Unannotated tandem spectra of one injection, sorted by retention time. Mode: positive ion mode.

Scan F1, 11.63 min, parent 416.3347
85.108 6
97.131 1
103.078 4
123.132 2
135.131 1
139.157 1
144.098 3
144.998 45
149.078 2
153.109 2
157.078 2
167.178 2
171.150 2
219.172 14
237.201 22
241.046 4
255.157 17
269.210 6
283.195 6
297.265 2
339.260 64
353.366 8
356.373 3
357.297 100
371.184 16
381.194 2
398.476 7
399.356 3

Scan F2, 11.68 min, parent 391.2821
113.069 35
148.957 91
166.976 20
237.146 1
261.085 18
279.101 100
280.001 1
331.354 1
346.253 2
355.339 1
373.239 7
374.242 2

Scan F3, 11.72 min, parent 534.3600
161.960 2
186.998 2
222.013 2
235.239 2
288.907 7
300.906 3
304.904 4
306.918 3
317.912 6
322.015 2
322.913 7
347.920 14
375.171 10
376.173 43
377.176 53
415.851 8
431.235 3
432.235 45
433.238 100
433.870 4
474.868 53
475.868 6
488.299 10
489.301 70
492.879 21
534.358 22

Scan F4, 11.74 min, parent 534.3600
431.328 1
432.252 10
433.261 19
487.540 2
488.357 25
489.297 100
489.974 5
517.333 2

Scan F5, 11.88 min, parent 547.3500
291.358 3
300.293 2
318.330 2
335.312 2
362.374 4
397.405 2
403.482 3
443.099 3
447.202 2
449.476 3
459.501 2
475.187 8
476.062 6
487.340 52
488.370 19
489.388 5
501.586 2
502.385 23
505.389 2
506.371 2
510.924 2
528.597 3
529.464 64
530.425 100
531.098 8
538.310 71
539.017 10
539.652 6

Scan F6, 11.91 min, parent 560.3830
214.938 3
222.016 3
277.167 3
293.109 3
342.220 5
348.264 2
361.323 4
403.332 7
406.335 3
431.153 21
435.405 4
443.319 4
459.399 7
479.357 5
487.318 79
488.384 8
496.154 3
497.387 11
500.390 4
504.422 3
515.266 100
515.904 5
517.069 3
518.261 3
524.510 3
525.418 3
542.176 14
543.377 55

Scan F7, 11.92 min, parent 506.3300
91.874 3
91.916 4
132.093 4
163.200 4
184.072 8
196.957 3
239.164 4
291.097 4
320.111 18
321.116 9
375.167 12
376.173 68
377.176 100
382.189 4
433.236 24
444.299 4
477.724 4

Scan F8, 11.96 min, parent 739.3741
235.146 17
252.997 43
272.143 13
397.196 13
455.160 13
531.439 41
545.455 29
546.412 14
553.500 20
554.612 67
619.655 11
620.349 20
631.318 16
637.620 14
641.552 42
652.664 13
664.443 17
679.318 69
681.950 19
683.218 18
694.442 14
695.443 12
698.276 19
703.244 23
704.255 19
709.415 13
721.310 100
722.226 46

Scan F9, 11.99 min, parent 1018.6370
413.318 3
444.371 2
504.557 3
518.406 3
531.252 100
532.251 98
533.382 8
599.417 4
781.362 3
824.170 3
878.931 1
960.861 3
974.963 6
999.211 4
1000.406 3
1001.550 1
1018.623 14

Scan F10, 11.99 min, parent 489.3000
126.004 3
198.085 3
201.972 2
208.199 3
319.107 7
320.111 25
321.113 23
375.169 12
376.173 72
377.176 100
420.945 3
432.232 4
433.239 8

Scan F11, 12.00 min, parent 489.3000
375.280 1
376.201 6
377.182 11
431.255 2
432.317 29
433.280 100

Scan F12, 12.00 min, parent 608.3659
224.100 13
268.312 17
299.290 12
325.209 11
345.295 11
372.256 45
393.244 14
423.452 20
467.351 11
471.289 20
472.011 14
506.372 21
510.498 20
521.190 21
534.393 17
548.324 33
550.378 13
552.466 31
553.150 16
555.042 15
562.396 14
563.460 18
567.179 22
573.472 39
588.844 14
589.788 39
590.594 100
591.433 74

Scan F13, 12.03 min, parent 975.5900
263.107 5
264.111 3
319.085 11
320.085 7
321.174 3
375.160 48
376.162 55
377.171 19
431.355 30
432.257 43
433.223 23
434.208 1
487.311 63
488.339 100
489.321 56
919.424 2

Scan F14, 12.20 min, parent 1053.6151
385.753 34
509.354 29
531.371 17
585.271 22
586.319 26
625.402 23
691.683 23
733.376 20
742.194 37
758.104 43
767.451 27
867.364 23
881.549 39
923.685 21
932.626 25
967.821 49
982.579 34
987.257 27
994.053 20
995.723 100
997.655 89
998.656 79
1006.004 30
1007.634 28
1009.632 25
1018.727 69
1032.911 39
1035.634 45

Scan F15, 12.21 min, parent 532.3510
319.107 4
375.170 100
431.232 76
487.294 29
532.351 5

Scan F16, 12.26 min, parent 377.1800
133.085 1
263.044 4
264.048 14
265.050 15
319.106 4
320.111 29
321.113 85
377.176 100

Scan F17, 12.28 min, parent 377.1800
89.083 1
195.168 10
223.184 1
247.212 1
263.140 1
264.134 2
265.192 4
271.234 1
279.018 2
289.237 1
314.232 1
317.158 1
319.196 9
320.185 44
321.152 100
322.150 2
332.294 2
335.187 1
350.285 1
358.353 1
359.238 18
360.235 3

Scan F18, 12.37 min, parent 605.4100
137.142 1
265.275 9
267.304 3
321.349 1
431.006 1
475.280 1
476.368 1
531.589 2
542.509 2
545.516 2
546.472 14
547.392 100
548.338 3
549.580 1
560.510 3
587.426 5
588.553 4

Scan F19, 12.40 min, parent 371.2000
101.059 4
111.043 1
116.967 3
118.983 1
129.054 1
159.020 13
165.030 2
195.035 25
211.050 1
215.082 21
268.948 2
271.144 1
301.121 1
310.995 2
329.006 2
353.042 1
371.196 100

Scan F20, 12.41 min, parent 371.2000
83.097 7
101.060 5
129.052 8
147.000 8
151.127 1
158.998 42
159.800 1
165.083 11
194.984 8
211.084 5
215.072 100
237.101 1
241.103 8
259.212 28
271.211 2
287.069 2
294.988 4
301.137 3
311.085 4
312.093 1
315.158 5
325.125 3
326.358 3
329.032 35
353.294 10
354.253 2
355.089 13
371.205 9

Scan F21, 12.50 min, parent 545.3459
124.839 2
183.993 100
184.979 23
482.466 2
485.060 2
500.287 2
526.348 9
527.356 98
528.427 6

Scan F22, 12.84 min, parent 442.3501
109.139 4
111.101 3
123.120 7
125.104 7
137.144 11
144.040 7
144.945 37
151.078 8
157.058 6
161.126 3
165.100 7
221.158 24
239.210 87
242.200 7
245.262 23
263.294 17
269.142 3
270.224 14
271.135 21
281.273 9
361.293 5
365.398 12
379.335 18
383.300 58
384.228 5
397.286 100
424.386 25
425.316 11

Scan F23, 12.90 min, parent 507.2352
195.108 30
239.255 9
253.235 8
283.185 10
293.131 13
301.060 9
338.300 10
339.105 8
383.412 12
384.822 9
399.685 26
400.993 9
415.120 26
419.483 19
443.678 17
447.473 30
448.481 12
449.495 21
450.410 10
462.359 45
463.344 23
465.137 19
471.493 9
488.453 59
489.351 100
490.288 29
498.257 22
499.063 20

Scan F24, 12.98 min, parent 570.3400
104.106 48
105.110 14
106.110 1
124.999 4
133.085 3
167.978 5
184.072 100
185.076 32
186.076 19
227.199 1
258.109 1
509.200 17
512.104 1
552.331 7
570.341 8

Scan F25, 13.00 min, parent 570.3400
183.955 10
184.952 3
186.060 3
371.224 1
385.315 2
477.329 1
489.489 1
507.398 3
509.211 17
510.296 2
512.283 1
525.336 4
550.317 3
551.485 1
552.348 100
553.434 25
554.466 1

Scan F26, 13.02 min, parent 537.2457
149.044 82
150.043 17
167.055 18
184.072 19
221.083 14
222.083 8
223.062 10
263.899 7
281.049 73
282.050 78
299.060 85
300.060 100
304.902 17
322.913 39
327.962 9
342.016 11
344.974 19
345.974 30
359.026 10
360.026 19
360.837 21
415.035 19
416.035 69
419.850 81
435.841 8
436.854 11
453.856 13
478.862 85

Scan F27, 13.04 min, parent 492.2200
100.112 2
161.035 14
179.046 3
184.072 1
207.078 2
259.012 4
335.042 21
391.105 100
447.167 89

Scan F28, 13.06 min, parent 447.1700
147.116 1
149.036 2
161.035 58
175.014 2
179.045 18
231.076 1
241.061 4
259.011 12
335.042 51
361.026 1
391.105 100
447.167 55

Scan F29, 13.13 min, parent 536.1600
100.112 2
147.064 3
149.044 45
167.054 9
184.072 17
221.083 11
223.062 9
225.041 2
239.093 5
281.049 72
283.029 1
297.081 2
299.060 100
320.917 1
326.964 3
341.016 10
344.974 13
355.067 2
359.026 15
415.034 59
417.854 4
476.867 9
477.870 1
503.104 10

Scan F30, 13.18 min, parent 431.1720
158.998 4
161.049 1
185.141 1
209.003 2
211.071 1
213.099 2
215.093 13
223.053 3
237.148 2
241.134 16
243.107 6
255.088 1
271.187 37
279.078 16
311.314 2
319.004 27
320.925 18
335.164 100
336.130 2
341.083 1
343.003 6
353.170 8
367.137 2
375.118 92
376.064 2
385.425 2
386.327 1
413.278 5

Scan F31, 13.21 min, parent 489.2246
141.144 9
281.080 10
308.355 16
353.258 18
359.404 16
368.048 11
375.212 11
384.349 11
387.317 32
388.302 63
390.430 18
400.958 22
412.882 9
415.311 18
426.425 63
429.131 21
431.208 20
432.270 19
433.273 100
441.979 11
443.282 27
444.323 68
446.051 17
459.458 14
471.289 95
472.326 31
481.047 17
484.149 12

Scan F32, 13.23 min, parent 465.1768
255.202 1
331.117 4
369.213 1
377.206 3
387.216 72
409.138 24
433.172 100
434.041 2
447.330 3
448.127 2

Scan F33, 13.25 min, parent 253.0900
95.088 1
97.121 2
111.009 2
123.155 6
133.094 1
141.120 4
147.149 1
151.152 3
153.015 2
155.152 2
157.169 1
159.175 1
163.194 1
165.189 4
169.073 3
175.076 2
177.097 2
193.128 7
195.049 30
197.128 8
207.214 16
211.008 31
211.823 2
217.239 21
225.256 2
235.177 100

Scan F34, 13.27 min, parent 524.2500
95.085 2
100.112 2
104.106 4
106.049 2
120.965 18
133.100 1
145.997 3
164.007 36
184.072 9
195.002 2
203.179 2
339.287 6
361.271 23
383.253 30
463.218 6
481.229 100

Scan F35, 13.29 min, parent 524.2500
163.965 5
265.234 1
339.365 11
383.312 4
384.426 2
393.273 1
401.348 6
407.296 1
419.458 2
426.375 2
433.383 1
443.488 1
460.376 2
461.420 3
463.226 20
464.320 6
465.253 1
466.258 1
468.131 1
479.400 12
480.403 1
481.285 100
482.254 10
488.342 2
494.102 2
506.291 27
507.366 4
516.082 2

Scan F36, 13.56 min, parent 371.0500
111.096 2
128.987 15
147.082 12
195.068 14
223.141 1
227.168 2
241.147 18
253.144 1
259.148 46
259.795 2
268.308 4
269.007 2
286.971 2
295.050 8
301.177 2
311.059 12
313.117 3
315.319 2
325.336 5
326.316 4
327.188 2
328.187 3
329.010 73
330.002 2
335.320 2
353.264 23
355.043 100
355.985 3

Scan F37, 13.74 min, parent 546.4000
184.031 1
335.270 1
403.265 2
485.286 4
501.231 11
527.434 2
528.588 13
529.411 100
530.072 6

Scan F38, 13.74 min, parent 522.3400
104.106 50
105.110 16
106.110 3
184.072 100
185.076 35
186.076 29
199.872 1
259.112 1
339.278 2
411.151 1
461.200 3
471.398 1
504.332 12
522.342 40

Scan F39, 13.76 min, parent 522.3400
184.031 30
185.040 12
186.052 5
461.326 1
502.400 4
503.402 78
504.387 100
505.403 3

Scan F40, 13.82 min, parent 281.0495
95.107 3
121.063 2
123.131 4
132.903 2
135.148 4
137.114 3
139.135 2
149.144 2
155.098 3
165.063 4
169.197 6
179.202 3
183.186 3
189.198 2
193.078 3
195.158 2
205.157 3
207.112 4
221.169 4
225.133 3
235.250 17
239.190 4
240.180 2
245.204 24
246.107 2
262.314 4
263.227 100
264.294 5

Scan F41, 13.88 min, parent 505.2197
115.851 15
121.145 15
357.943 13
362.275 19
386.998 13
396.675 15
406.752 17
445.258 100
465.660 15
495.980 15

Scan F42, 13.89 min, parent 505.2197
175.212 3
271.170 2
281.047 3
282.049 3
283.142 4
317.203 2
323.361 2
335.092 4
362.220 5
363.350 4
364.342 13
407.416 3
417.203 4
442.396 6
444.356 3
445.332 17
446.515 6
447.336 3
449.171 11
460.104 5
461.496 3
462.294 3
469.532 5
485.283 10
486.475 11
487.347 100
488.350 84
489.401 3

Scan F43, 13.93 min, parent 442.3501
111.061 2
145.065 6
151.079 2
157.051 2
175.166 1
221.191 7
239.224 18
242.153 5
245.151 8
263.316 5
270.312 10
271.203 23
288.236 2
299.134 2
315.171 3
316.247 8
321.220 1
351.133 2
361.298 3
365.398 3
368.278 2
379.381 12
383.275 14
397.252 100
398.031 3
410.294 2
424.368 16
425.260 15

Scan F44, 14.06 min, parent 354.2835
103.050 100
174.174 2
175.069 67
266.898 2
291.250 1
294.125 1
309.256 5
336.272 11
337.198 35
337.962 1

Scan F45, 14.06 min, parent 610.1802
100.111 2
109.101 1
125.000 3
147.064 2
149.044 49
167.054 11
184.072 42
221.083 53
225.042 7
239.093 24
266.091 1
266.997 14
268.978 4
281.049 33
285.008 100
299.060 46
326.963 5
339.037 2
344.974 15
350.354 1
355.068 93
355.398 1
359.025 2
373.083 2
400.982 27
415.033 6
418.992 16
472.368 2

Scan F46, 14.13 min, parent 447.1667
141.034 6
147.117 1
159.070 3
177.019 3
187.180 1
205.077 1
213.110 2
215.089 11
223.074 10
241.052 6
243.196 2
258.981 13
271.193 17
279.104 27
289.132 6
307.174 3
335.145 100
335.961 2
361.231 1
383.219 2
391.134 95
428.397 1
429.330 2
431.180 7

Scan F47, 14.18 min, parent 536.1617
100.112 1
104.107 3
147.065 4
149.044 58
167.054 12
173.080 1
184.072 23
221.083 12
223.062 9
225.042 4
239.094 6
281.049 78
283.028 2
299.060 100
302.905 2
320.918 3
322.912 1
326.964 7
341.016 9
344.974 30
355.068 3
358.842 2
359.026 14
415.034 41
417.854 9
476.867 6
503.103 1

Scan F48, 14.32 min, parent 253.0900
69.080 2
81.093 2
98.974 2
109.105 2
111.092 5
121.132 2
123.047 5
125.156 3
133.111 2
141.170 3
151.102 5
155.136 5
163.174 2
169.049 3
177.094 5
179.139 5
181.009 2
191.130 2
193.100 15
195.077 23
195.973 3
207.162 23
209.166 2
211.132 42
217.216 24
225.224 3
235.169 100
236.094 3

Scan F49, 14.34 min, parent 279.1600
127.151 2
137.173 2
149.039 20
151.060 2
167.121 6
205.022 100
209.206 2
215.198 2
221.171 4
223.213 5
233.213 4
235.118 2
237.121 3
261.160 34
262.016 2

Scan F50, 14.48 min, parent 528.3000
91.054 2
93.069 2
95.085 4
98.984 2
100.111 2
105.069 2
107.085 2
109.100 2
119.085 4
121.100 2
131.084 3
133.100 4
135.116 3
145.101 2
147.117 2
157.100 2
159.116 3
161.131 2
173.020 2
173.131 3
191.141 4
192.145 2
198.051 2
201.112 2
216.060 2
313.252 2
356.292 11
387.287 100

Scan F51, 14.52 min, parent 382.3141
103.065 100
119.153 2
144.153 2
154.092 2
175.184 58
194.181 2
208.234 2
222.183 4
254.277 2
269.242 2
270.212 3
283.260 2
292.359 2
298.350 2
301.279 2
319.252 7
320.110 4
322.287 7
325.274 2
327.096 3
337.288 41
340.314 3
347.396 5
348.420 4
349.862 3
364.293 38
365.281 27
366.126 3

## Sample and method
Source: Mus musculus
Mass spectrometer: LTQ Orbitrap Velos
Preparation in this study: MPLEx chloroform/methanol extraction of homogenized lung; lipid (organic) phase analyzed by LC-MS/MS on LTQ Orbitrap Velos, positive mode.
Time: 2 days
Material: lung
Method: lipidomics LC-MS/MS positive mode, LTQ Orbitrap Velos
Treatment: mock infection (PBS)
Project: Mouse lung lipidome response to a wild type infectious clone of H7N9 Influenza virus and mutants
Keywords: omics, lipidomics, H7N9
